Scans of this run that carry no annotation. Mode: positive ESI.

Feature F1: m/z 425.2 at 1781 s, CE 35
x=407.2 y=20 | x=406.6 y=6 |
x=352.9 y=18 | x=335.0 y=100 |
x=320.9 y=5 | x=317.2 y=26 |
x=316.6 y=3 | x=303.0 y=32 |
x=299.2 y=6 | x=291.1 y=3 |
x=273.2 y=4 | x=249.0 y=6 |
x=231.1 y=23 | x=213.1 y=2 |
x=195.2 y=3 | x=187.1 y=3 |
x=177.0 y=5 | x=127.0 y=2

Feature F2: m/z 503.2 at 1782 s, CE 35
x=459.4 y=45 | x=447.3 y=100 |
x=403.4 y=13 | x=357.3 y=17 |
x=327.2 y=2

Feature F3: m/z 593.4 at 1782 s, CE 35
x=584.6 y=10 | x=576.5 y=5 |
x=575.2 y=100 | x=574.5 y=14 |
x=571.2 y=3 | x=564.6 y=4 |
x=563.3 y=3 | x=557.2 y=20 |
x=549.4 y=24 | x=547.5 y=4 |
x=539.7 y=4 | x=538.9 y=5 |
x=531.5 y=4 | x=525.2 y=10 |
x=523.4 y=4 | x=521.1 y=4 |
x=516.9 y=4 | x=512.9 y=4 |
x=507.4 y=4 | x=506.2 y=3 |
x=503.5 y=5 | x=431.1 y=3 |
x=399.4 y=3 | x=345.2 y=7 |
x=327.3 y=3 | x=309.3 y=4 |
x=291.5 y=6 | x=289.1 y=3

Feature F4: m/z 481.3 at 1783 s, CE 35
x=463.1 y=7 | x=462.3 y=2 |
x=437.3 y=4 | x=425.0 y=100 |
x=407.0 y=4 | x=353.0 y=7 |
x=335.0 y=8 | x=303.0 y=2 |
x=289.3 y=2 | x=287.2 y=2

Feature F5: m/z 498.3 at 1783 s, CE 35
x=481.0 y=100 | x=480.2 y=18 |
x=425.0 y=95 | x=335.1 y=4

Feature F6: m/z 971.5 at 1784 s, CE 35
x=953.3 y=100 | x=939.5 y=24 |
x=927.2 y=18 | x=919.7 y=14 |
x=907.4 y=56 | x=895.7 y=26 |
x=887.2 y=18 | x=850.2 y=16 |
x=834.5 y=33 | x=830.6 y=30 |
x=779.6 y=15 | x=777.1 y=14 |
x=728.9 y=40 | x=705.0 y=15 |
x=691.4 y=42 | x=685.4 y=74 |
x=684.3 y=21 | x=627.5 y=25 |
x=619.1 y=26 | x=581.7 y=18 |
x=529.7 y=20 | x=469.4 y=41 |
x=455.7 y=60 | x=451.7 y=23 |
x=443.6 y=25 | x=441.9 y=37 |
x=435.2 y=28 | x=409.3 y=23

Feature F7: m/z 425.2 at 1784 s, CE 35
x=408.9 y=5 | x=407.2 y=32 |
x=406.4 y=5 | x=389.2 y=5 |
x=381.2 y=2 | x=367.4 y=3 |
x=365.4 y=3 | x=352.9 y=20 |
x=335.0 y=100 | x=321.0 y=5 |
x=317.0 y=30 | x=303.1 y=29 |
x=299.1 y=5 | x=287.2 y=3 |
x=273.3 y=3 | x=249.1 y=6 |
x=231.1 y=25 | x=213.1 y=2 |
x=201.2 y=2 | x=195.0 y=3 |
x=187.2 y=2 | x=177.0 y=6 |
x=159.1 y=3

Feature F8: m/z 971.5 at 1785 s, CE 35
x=953.4 y=76 | x=945.9 y=21 |
x=941.2 y=23 | x=935.4 y=23 |
x=927.2 y=84 | x=908.2 y=23 |
x=865.2 y=32 | x=845.4 y=23 |
x=833.4 y=25 | x=828.4 y=68 |
x=825.2 y=100 | x=809.5 y=15 |
x=803.7 y=24 | x=795.5 y=45 |
x=770.7 y=20 | x=761.5 y=21 |
x=759.7 y=15 | x=751.5 y=31 |
x=718.9 y=24 | x=705.6 y=39 |
x=687.2 y=15 | x=644.5 y=31 |
x=616.2 y=17 | x=571.0 y=19 |
x=559.5 y=34 | x=499.6 y=18 |
x=471.5 y=45 | x=455.5 y=17

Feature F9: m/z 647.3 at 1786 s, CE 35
x=629.2 y=13 | x=615.2 y=52 |
x=603.3 y=2 | x=571.4 y=3 |
x=524.2 y=100 | x=508.1 y=3 |
x=506.1 y=3 | x=383.3 y=3 |
x=373.1 y=2 | x=303.2 y=4

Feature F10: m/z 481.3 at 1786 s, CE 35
x=472.4 y=4 | x=471.7 y=8 |
x=464.4 y=5 | x=463.4 y=16 |
x=462.8 y=13 | x=459.8 y=5 |
x=449.0 y=4 | x=445.3 y=6 |
x=437.3 y=100 | x=424.9 y=31 |
x=423.1 y=8 | x=421.4 y=6 |
x=411.8 y=5 | x=407.2 y=7 |
x=395.3 y=6 | x=383.4 y=8 |
x=363.1 y=6 | x=353.1 y=5 |
x=345.2 y=4 | x=339.4 y=5 |
x=307.3 y=4 | x=303.2 y=6 |
x=295.4 y=6 | x=289.1 y=41 |
x=287.2 y=54 | x=275.4 y=4 |
x=245.2 y=6 | x=243.1 y=6

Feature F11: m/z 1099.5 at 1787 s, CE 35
x=1067.3 y=100 | x=1055.8 y=22 |
x=1050.1 y=96 | x=1035.9 y=38 |
x=1017.5 y=26 | x=1011.3 y=34 |
x=1008.9 y=27 | x=995.1 y=24 |
x=964.9 y=86 | x=953.7 y=66 |
x=949.5 y=42 | x=937.4 y=33 |
x=923.5 y=25 | x=901.7 y=34 |
x=897.3 y=39 | x=870.4 y=30 |
x=829.1 y=26 | x=781.0 y=78 |
x=741.5 y=28 | x=711.3 y=46 |
x=707.4 y=43 | x=688.0 y=23 |
x=673.5 y=35 | x=663.3 y=20 |
x=543.3 y=60 | x=510.4 y=43 |
x=497.4 y=20 | x=493.3 y=31

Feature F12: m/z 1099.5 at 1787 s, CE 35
x=1081.2 y=3 | x=1080.3 y=3 |
x=1053.4 y=2 | x=953.0 y=57 |
x=952.2 y=4 | x=937.1 y=12 |
x=934.9 y=3 | x=919.2 y=4 |
x=918.6 y=4 | x=790.9 y=25 |
x=777.0 y=2 | x=773.1 y=50 |
x=772.3 y=9 | x=761.1 y=23 |
x=755.1 y=100 | x=743.2 y=3 |
x=615.2 y=35 | x=611.5 y=6 |
x=610.8 y=2 | x=597.1 y=60 |
x=579.3 y=13 | x=578.6 y=2 |
x=471.2 y=7 | x=453.4 y=18 |
x=435.4 y=10 | x=423.4 y=2 |
x=407.5 y=3 | x=395.4 y=3

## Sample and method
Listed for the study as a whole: Medicago truncatula, blank sample
Acquired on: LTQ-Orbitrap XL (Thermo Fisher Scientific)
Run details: tissue: shoot; organism: Medicago truncatula; cultivar: Jemalong A17; treatment: 34S-labeled
Dataset: Medicago truncatula shoot metabolite analysis using stable isotopes
Accession: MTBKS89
